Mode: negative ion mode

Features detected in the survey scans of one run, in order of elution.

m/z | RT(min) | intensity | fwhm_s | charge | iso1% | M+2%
447.232 | 14.10 | 4.1e0 | 4 | - | - | -
968.497 | 14.10 | 3.0e0 | 4 | - | - | -
163.867 | 14.12 | 8.1e0 | 5 | - | - | -
175.865 | 14.12 | 6.1e0 | 4 | - | - | -
270.855 | 14.13 | 1.0e1 | 4 | - | - | -
182.857 | 14.13 | 7.1e0 | 5 | - | - | -
708.457 | 14.14 | 1.2e1 | 4 | - | - | -
321.222 | 14.14 | 7.1e0 | 7 | - | - | -
429.295 | 14.14 | 5.1e0 | 8 | - | - | -
344.853 | 14.16 | 7.8e0 | 5 | - | - | -
112.985 | 14.17 | 1.2e1 | 8 | - | - | -
208.824 | 14.17 | 1.1e1 | 8 | - | - | -
743.478 | 14.18 | 1.3e1 | 3 | - | - | -
184.864 | 14.18 | 9.6e0 | 6 | - | - | -
118.898 | 14.19 | 7.1e0 | 5 | - | - | -
144.918 | 14.20 | 2.5e1 | 4 | - | - | -
172.833 | 14.20 | 2.4e1 | 5 | - | - | -
486.291 | 14.20 | 1.0e1 | 4 | - | - | -
794.511 | 14.20 | 3.0e0 | 4 | - | - | -
311.169 | 14.21 | 1.2e1 | 6 | - | - | -
186.881 | 14.21 | 4.2e0 | 5 | - | - | -
167.853 | 14.21 | 4.1e0 | 4 | - | - | -
113.926 | 14.21 | 1.3e1 | 4 | - | - | -
102.937 | 14.22 | 1.4e1 | 3 | - | - | -
1793.408 | 14.23 | 3.0e0 | 6 | - | - | -
1374.165 | 14.23 | 3.0e0 | 3 | - | - | -
183.010 | 14.25 | 6.1e0 | 4 | - | - | -
135.898 | 14.26 | 1.2e1 | 4 | - | - | -
183.857 | 14.27 | 1.0e1 | 5 | - | - | -
486.282 | 14.27 | 8.5e0 | 6 | - | - | -
170.837 | 14.30 | 2.8e1 | 9 | - | - | -
197.806 | 14.32 | 9.4e0 | 4 | - | - | -
172.828 | 14.33 | 3.1e1 | 4 | - | - | -
199.855 | 14.34 | 3.4e1 | 6 | - | - | -
174.827 | 14.34 | 1.3e1 | 3 | - | - | -
406.272 | 14.34 | 8.5e0 | 4 | - | - | -
167.872 | 14.34 | 4.8e0 | 5 | - | - | -
200.857 | 14.36 | 2.2e1 | 11 | - | - | -
234.819 | 14.36 | 1.1e1 | 4 | - | - | -
161.874 | 14.36 | 9.0e0 | 4 | - | - | -
